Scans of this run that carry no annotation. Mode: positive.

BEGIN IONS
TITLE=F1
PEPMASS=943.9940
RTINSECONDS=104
228.120 11
358.968 6
432.831 8
536.756 10
553.987 14
568.019 6
687.348 9
736.291 7
744.107 12
765.028 15
768.043 11
943.984 100
END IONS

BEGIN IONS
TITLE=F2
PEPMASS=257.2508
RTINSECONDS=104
106.052 22
133.083 24
239.145 100
239.187 21
240.151 11
241.255 4
242.876 7
257.248 42
END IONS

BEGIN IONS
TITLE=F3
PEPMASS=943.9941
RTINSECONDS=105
366.812 8
436.789 9
468.189 12
486.543 13
508.880 10
578.077 10
622.017 8
702.781 7
702.806 11
726.887 9
797.809 8
797.971 6
823.085 9
838.949 17
888.905 9
898.767 7
943.990 100
END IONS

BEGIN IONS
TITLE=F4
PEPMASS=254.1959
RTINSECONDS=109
125.092 4
133.088 54
194.074 16
207.122 21
209.135 33
210.177 18
216.928 31
235.927 25
236.125 20
239.146 100
254.196 90
END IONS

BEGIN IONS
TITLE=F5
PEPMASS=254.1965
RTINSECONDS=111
89.053 3
103.042 17
131.081 7
132.107 9
133.082 9
151.093 5
195.086 5
207.120 8
209.098 5
209.138 43
221.138 6
235.116 17
237.222 6
239.151 100
248.003 5
254.196 42
END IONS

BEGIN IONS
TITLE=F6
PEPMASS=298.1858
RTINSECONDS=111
166.091 23
172.041 30
207.130 21
239.229 13
251.153 36
253.126 100
254.133 19
257.255 19
262.068 26
298.188 28
END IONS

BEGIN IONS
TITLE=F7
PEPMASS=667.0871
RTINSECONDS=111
199.103 7
227.098 8
229.013 7
249.934 6
290.134 7
331.950 8
332.952 7
343.188 4
351.939 9
407.978 6
409.976 8
414.961 10
441.160 6
475.988 12
495.978 5
503.136 5
508.924 9
533.278 6
540.017 5
578.249 10
592.302 13
620.763 5
622.026 100
622.631 7
623.038 27
641.262 5
641.933 5
665.273 6
END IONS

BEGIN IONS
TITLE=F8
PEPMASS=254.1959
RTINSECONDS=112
85.108 8
89.060 16
131.075 15
133.088 24
147.063 13
165.072 13
170.193 7
177.121 10
203.023 10
207.125 26
209.135 26
210.147 8
225.105 9
239.147 100
241.124 3
251.050 8
254.196 94
END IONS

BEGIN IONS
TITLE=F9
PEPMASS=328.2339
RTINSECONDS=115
88.043 11
142.977 8
228.816 9
240.154 5
247.048 9
247.111 13
249.244 11
267.118 17
270.996 8
278.132 11
282.186 15
283.175 100
284.179 18
285.285 7
286.695 3
286.875 3
308.265 10
312.146 11
319.663 11
326.316 8
328.234 46
END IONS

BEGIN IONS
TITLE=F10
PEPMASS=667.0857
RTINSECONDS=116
127.035 10
171.113 8
199.111 11
221.000 9
227.103 14
251.104 9
267.934 10
269.940 7
270.924 9
289.946 11
350.870 12
376.153 9
387.157 8
387.201 7
388.198 8
393.975 8
420.957 9
427.010 9
428.999 7
475.995 8
477.984 14
540.012 11
545.121 12
585.090 12
622.030 100
623.027 32
664.910 12
665.271 13
END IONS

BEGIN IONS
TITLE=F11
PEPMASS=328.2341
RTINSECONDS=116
123.040 10
133.107 9
141.161 8
158.906 7
177.108 6
214.133 7
283.175 98
286.262 5
311.131 6
326.021 10
328.232 100
END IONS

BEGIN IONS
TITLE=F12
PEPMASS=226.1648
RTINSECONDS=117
103.078 11
133.085 22
160.968 6
165.115 15
166.953 8
181.949 11
209.084 7
209.140 100
210.147 15
213.046 3
226.162 13
END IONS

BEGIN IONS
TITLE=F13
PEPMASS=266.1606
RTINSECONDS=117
105.076 9
108.045 21
120.079 14
129.105 26
133.088 19
136.909 16
157.154 20
171.123 15
247.106 17
249.036 4
249.207 36
266.157 100
END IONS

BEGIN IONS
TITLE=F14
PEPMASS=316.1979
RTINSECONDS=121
102.094 21
103.037 40
107.079 34
120.069 39
136.075 33
147.086 38
157.083 30
159.067 37
169.134 37
175.098 100
175.117 63
185.063 37
191.092 43
216.120 56
221.135 45
228.186 17
239.146 56
251.121 20
263.152 90
263.194 26
263.221 10
263.888 5
279.140 23
281.155 24
297.132 40
297.157 86
310.950 38
END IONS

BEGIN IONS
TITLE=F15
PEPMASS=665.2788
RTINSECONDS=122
167.943 6
183.073 7
199.108 28
199.136 6
213.089 7
227.102 25
228.064 7
228.103 8
236.096 6
251.102 13
272.123 9
298.140 23
324.116 6
369.186 7
387.183 52
388.195 16
408.253 9
413.979 8
465.039 6
493.262 6
505.177 8
576.220 8
579.345 6
603.451 6
622.031 29
623.036 10
647.270 9
665.273 100
END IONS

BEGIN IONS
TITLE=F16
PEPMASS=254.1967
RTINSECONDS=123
89.057 2
103.076 3
113.967 2
133.086 6
147.105 2
155.087 2
165.108 1
177.113 2
197.124 2
209.136 60
210.141 7
211.146 3
218.016 2
219.116 2
254.197 100
END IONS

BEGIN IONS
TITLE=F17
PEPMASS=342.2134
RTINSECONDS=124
102.049 24
131.071 24
140.089 21
148.935 24
195.062 19
200.905 31
201.116 24
220.995 19
228.110 21
233.144 22
236.096 21
279.142 43
281.160 14
282.890 20
295.245 12
297.156 100
297.210 20
302.086 10
303.098 25
324.164 23
326.241 16
335.140 21
340.215 40
342.214 69
END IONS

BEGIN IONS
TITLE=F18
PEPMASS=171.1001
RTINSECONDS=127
113.058 9
129.051 11
134.939 9
171.098 100
END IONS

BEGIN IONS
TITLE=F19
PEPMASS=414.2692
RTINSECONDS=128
156.080 6
171.103 8
177.094 6
187.021 11
209.024 8
220.155 9
228.115 15
239.104 7
245.153 7
264.181 24
281.101 9
292.115 7
308.202 5
326.223 7
379.098 3
382.378 7
414.271 100
END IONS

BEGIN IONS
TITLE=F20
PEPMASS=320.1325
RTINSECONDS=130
75.052 29
171.102 63
187.984 22
202.113 24
212.144 8
229.094 32
230.138 37
237.959 21
261.131 100
268.042 28
303.146 22
END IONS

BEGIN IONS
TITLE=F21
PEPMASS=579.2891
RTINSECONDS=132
146.104 8
199.102 9
240.125 6
243.946 3
258.765 6
258.821 6
261.066 10
269.134 10
282.996 6
295.154 6
304.154 6
310.098 6
357.912 6
374.173 8
414.216 8
414.283 6
432.216 13
472.184 8
490.995 6
502.326 8
513.269 6
518.191 5
531.272 7
540.299 11
563.827 7
576.319 6
577.347 7
579.294 100
END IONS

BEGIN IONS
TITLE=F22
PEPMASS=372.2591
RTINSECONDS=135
89.101 3
133.091 4
160.100 9
160.124 6
177.111 6
177.148 4
183.100 4
186.116 3
221.141 3
238.164 3
248.149 4
254.166 3
268.089 3
279.151 3
283.181 4
286.117 3
287.140 3
288.965 3
292.194 3
327.202 71
328.208 13
336.199 6
354.215 29
355.214 10
357.238 3
358.199 4
370.190 4
372.259 100
END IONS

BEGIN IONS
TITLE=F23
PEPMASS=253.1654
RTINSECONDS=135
89.051 16
103.076 100
109.103 13
133.091 12
147.086 19
147.105 10
166.117 11
177.110 16
201.093 8
201.125 7
209.145 27
229.995 15
253.166 64
END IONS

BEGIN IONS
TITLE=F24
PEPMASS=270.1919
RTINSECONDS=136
90.089 4
103.076 18
111.078 4
133.086 6
147.105 9
155.074 4
166.061 3
167.075 14
177.115 4
178.118 3
182.096 100
182.124 5
183.114 5
223.143 4
237.093 3
253.166 56
254.167 8
270.190 6
END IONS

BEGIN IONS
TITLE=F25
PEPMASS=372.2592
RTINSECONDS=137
89.060 2
114.055 3
121.100 2
133.084 6
159.072 3
177.114 11
186.154 3
189.140 2
191.074 2
208.162 3
265.134 3
283.173 3
309.164 2
327.203 100
328.210 12
337.148 3
354.199 5
355.222 6
356.031 2
357.217 2
370.231 3
372.258 87
END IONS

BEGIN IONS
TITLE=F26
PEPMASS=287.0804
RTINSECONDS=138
97.025 8
143.122 10
177.068 100
184.185 5
205.920 11
233.123 12
285.272 7
287.080 69
END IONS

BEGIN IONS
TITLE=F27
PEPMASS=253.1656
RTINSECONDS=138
103.039 17
104.094 10
147.100 28
235.112 7
235.159 18
253.168 100
END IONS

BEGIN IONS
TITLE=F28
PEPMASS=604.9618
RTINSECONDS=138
81.033 48
83.049 100
105.069 49
117.069 63
123.082 51
145.101 27
159.115 28
165.092 30
167.085 31
171.094 35
173.127 28
177.096 40
179.108 44
182.082 35
193.123 36
195.104 41
197.135 31
211.134 29
213.123 31
235.144 39
241.157 28
265.143 28
325.205 28
329.212 29
335.191 32
545.314 29
598.956 28
604.969 32
END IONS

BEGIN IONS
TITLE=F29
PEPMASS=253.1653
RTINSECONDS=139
89.050 9
89.062 15
103.074 44
103.133 4
109.065 25
111.045 19
112.869 8
129.053 14
130.085 11
133.084 47
147.107 11
168.090 10
177.115 12
216.141 12
229.927 13
237.077 10
253.166 100
END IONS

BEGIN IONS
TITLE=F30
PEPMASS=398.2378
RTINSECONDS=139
102.057 17
143.120 18
160.101 32
173.078 28
176.132 18
184.073 26
204.122 44
229.131 17
248.148 17
257.173 12
292.179 40
293.171 12
308.198 10
317.208 17
326.209 11
354.217 60
355.206 18
361.178 16
364.194 20
370.234 23
370.272 18
371.252 12
380.219 21
382.126 16
382.206 24
386.089 5
396.243 13
398.239 100
END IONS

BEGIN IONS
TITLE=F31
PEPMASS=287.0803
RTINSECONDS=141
177.068 100
178.068 15
189.066 13
189.124 19
228.125 41
285.275 22
END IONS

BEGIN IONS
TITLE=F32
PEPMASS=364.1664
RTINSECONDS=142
152.089 8
161.100 10
170.140 6
206.135 8
231.010 6
259.164 3
278.127 7
279.172 6
287.145 5
289.145 5
305.160 52
306.157 23
321.187 10
364.165 100
END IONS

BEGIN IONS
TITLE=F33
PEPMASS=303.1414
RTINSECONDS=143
143.120 9
171.112 6
177.074 9
188.076 15
190.115 7
205.088 6
206.143 6
228.153 5
231.036 4
238.140 6
240.241 4
287.081 38
287.134 8
288.226 3
301.025 2
301.126 13
303.140 100
END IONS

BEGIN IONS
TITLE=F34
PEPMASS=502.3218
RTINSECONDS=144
99.080 10
105.069 10
133.063 9
158.115 13
174.100 10
189.794 15
196.096 11
197.093 14
220.152 9
231.147 8
245.160 16
259.162 9
264.182 16
270.131 22
271.129 9
286.151 11
298.225 11
306.186 8
309.209 10
315.207 14
334.199 13
342.208 10
365.211 11
459.308 11
468.247 11
484.265 10
486.251 10
502.320 100
END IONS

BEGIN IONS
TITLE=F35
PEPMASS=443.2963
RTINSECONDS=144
102.053 4
150.055 4
152.106 3
160.097 16
161.105 4
204.123 22
220.152 6
231.171 4
234.122 5
248.147 26
250.158 4
265.192 4
266.049 5
270.133 3
292.176 17
293.175 5
308.202 6
364.876 3
379.189 5
380.220 10
380.280 5
381.226 3
398.242 100
399.185 4
399.245 7
420.952 6
428.236 9
433.269 4
END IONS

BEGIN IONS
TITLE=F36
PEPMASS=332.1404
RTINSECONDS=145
97.004 4
99.081 4
111.019 3
152.052 5
177.065 23
179.069 3
186.084 3
209.043 5
217.119 3
234.111 5
255.040 3
257.917 2
287.046 3
287.081 100
287.831 3
288.046 5
289.102 4
327.119 2
332.135 10
END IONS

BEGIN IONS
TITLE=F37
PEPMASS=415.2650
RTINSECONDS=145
84.085 11
116.068 10
129.101 8
147.075 12
204.122 34
210.108 9
211.110 10
221.142 12
235.114 9
241.142 7
246.138 8
248.151 13
287.165 8
292.179 15
308.210 7
327.204 9
333.025 8
336.209 9
354.185 7
370.274 7
371.225 41
372.229 11
380.219 27
398.243 100
398.290 7
399.238 34
400.231 10
413.755 14
END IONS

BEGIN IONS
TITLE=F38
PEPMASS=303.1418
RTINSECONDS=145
148.117 9
177.064 45
179.106 12
219.155 8
237.066 9
241.101 10
256.157 10
259.126 5
286.173 11
287.084 100
297.230 7
301.238 9
END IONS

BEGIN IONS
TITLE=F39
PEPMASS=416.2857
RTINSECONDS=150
103.054 2
133.086 6
134.105 1
145.081 1
175.094 1
176.128 2
177.116 3
200.973 1
221.145 1
223.113 1
229.118 1
241.129 1
266.173 1
283.181 1
296.866 1
317.969 1
318.096 1
327.204 3
370.243 2
371.229 43
372.231 8
385.200 1
389.999 1
398.240 18
398.310 1
399.190 1
399.243 4
416.284 100
END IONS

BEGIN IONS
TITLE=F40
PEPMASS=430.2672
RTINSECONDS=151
89.056 4
103.035 5
117.096 6
121.085 7
124.039 5
131.069 8
133.112 6
144.063 5
166.089 5
174.111 8
226.103 5
228.120 11
245.061 4
251.152 4
261.122 6
261.149 5
323.175 4
337.190 4
339.197 5
340.026 4
361.190 4
367.195 8
385.168 8
385.205 35
386.211 5
411.221 4
428.284 6
430.266 100
END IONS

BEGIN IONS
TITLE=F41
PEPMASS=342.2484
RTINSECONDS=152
87.042 9
111.121 10
116.057 6
133.086 12
134.077 6
135.103 9
159.112 8
175.095 13
212.982 7
221.140 20
227.173 8
229.910 10
233.151 6
235.134 8
239.140 6
239.188 6
270.131 6
279.147 6
306.078 6
307.174 100
308.082 6
308.176 20
309.181 7
325.180 19
326.016 5
331.137 11
340.157 12
342.253 25
END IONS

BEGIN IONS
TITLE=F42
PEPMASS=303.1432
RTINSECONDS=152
89.061 16
110.890 22
113.060 15
145.051 28
171.073 7
196.081 18
223.098 11
236.021 10
243.257 5
245.130 15
257.151 14
265.169 24
268.089 11
283.116 10
283.910 5
284.225 7
285.276 18
301.219 15
303.143 100
END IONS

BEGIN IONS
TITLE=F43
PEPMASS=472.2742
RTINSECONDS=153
133.059 16
133.081 24
161.041 16
174.110 80
204.122 27
218.097 24
223.102 23
234.140 26
253.114 18
265.121 19
277.160 19
283.174 18
284.149 21
292.176 22
299.107 22
310.986 22
350.216 18
382.246 20
394.241 62
395.117 23
408.960 22
418.174 22
428.253 51
431.949 23
456.246 64
456.280 100
457.238 20
470.199 22
END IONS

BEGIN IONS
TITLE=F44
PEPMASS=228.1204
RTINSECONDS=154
125.100 12
141.959 18
193.236 5
209.118 12
209.152 10
210.140 12
228.119 100
END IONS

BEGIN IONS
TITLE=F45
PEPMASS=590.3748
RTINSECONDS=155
114.089 7
133.104 9
134.106 8
149.104 8
153.092 9
186.176 5
187.073 5
213.128 7
220.161 7
226.062 7
233.136 7
237.098 7
246.164 9
264.177 8
310.981 5
343.223 6
349.215 7
369.221 7
382.212 5
389.250 7
440.278 7
444.901 6
554.296 7
560.736 13
561.935 10
563.124 6
588.606 6
590.373 100
END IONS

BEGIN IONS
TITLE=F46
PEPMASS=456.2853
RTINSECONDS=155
111.048 25
169.055 17
174.116 43
218.142 37
248.143 22
254.140 46
262.164 100
263.169 64
294.012 21
301.102 16
306.191 65
307.190 22
311.099 21
350.217 48
352.148 19
353.191 18
367.209 17
371.257 16
394.247 48
413.258 18
414.963 25
434.199 17
435.209 23
442.268 51
444.260 27
447.196 27
454.208 21
456.279 59
END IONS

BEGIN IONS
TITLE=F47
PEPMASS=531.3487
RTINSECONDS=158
83.047 3
116.033 4
116.069 3
123.040 3
203.107 3
204.121 12
220.155 4
234.129 8
248.151 21
249.148 3
292.177 19
304.046 3
336.205 20
336.249 4
337.198 5
380.230 15
381.233 3
424.253 5
439.175 4
442.766 3
458.296 9
460.301 4
469.250 4
486.289 100
486.390 3
487.294 29
514.229 5
516.298 9
END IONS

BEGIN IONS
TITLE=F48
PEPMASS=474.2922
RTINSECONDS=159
89.059 7
103.040 6
131.069 6
143.070 6
185.115 5
227.081 5
230.160 5
234.853 5
241.117 5
261.091 6
267.150 4
271.110 4
279.103 6
327.205 5
408.248 4
415.908 4
429.241 23
430.261 7
438.255 5
438.944 4
454.058 5
455.244 5
456.205 5
456.286 18
459.282 7
466.713 5
471.891 6
474.289 100
END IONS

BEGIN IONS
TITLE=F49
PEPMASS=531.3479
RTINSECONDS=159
116.076 7
130.139 8
156.076 9
172.098 10
183.151 8
204.121 14
230.140 8
233.169 7
240.130 7
248.150 27
256.206 8
292.175 28
308.935 7
328.214 9
336.206 32
337.204 13
377.920 8
432.715 8
441.896 10
458.288 12
459.320 9
469.801 7
472.301 7
486.290 100
487.293 30
488.319 9
516.307 36
529.258 8
END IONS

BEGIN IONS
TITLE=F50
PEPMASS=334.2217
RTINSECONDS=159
153.097 13
156.130 10
174.130 20
206.103 8
215.129 62
220.154 11
250.100 12
264.182 8
279.047 9
293.167 8
334.220 100
END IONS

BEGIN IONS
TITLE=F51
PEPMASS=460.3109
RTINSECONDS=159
87.038 32
103.036 62
103.075 29
133.085 46
163.095 20
177.113 23
191.097 22
211.151 26
235.121 38
273.071 22
293.182 29
324.227 21
359.161 23
364.706 19
371.226 19
397.234 37
407.242 25
415.250 25
415.330 24
416.253 20
423.219 21
424.199 17
426.260 23
443.211 100
443.264 21
457.288 17
458.248 19
460.309 59
END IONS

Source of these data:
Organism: Homo sapiens
Acquired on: maXis
Preparation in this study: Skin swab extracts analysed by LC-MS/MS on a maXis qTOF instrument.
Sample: material: skin swab extract
Dataset: skin swabs
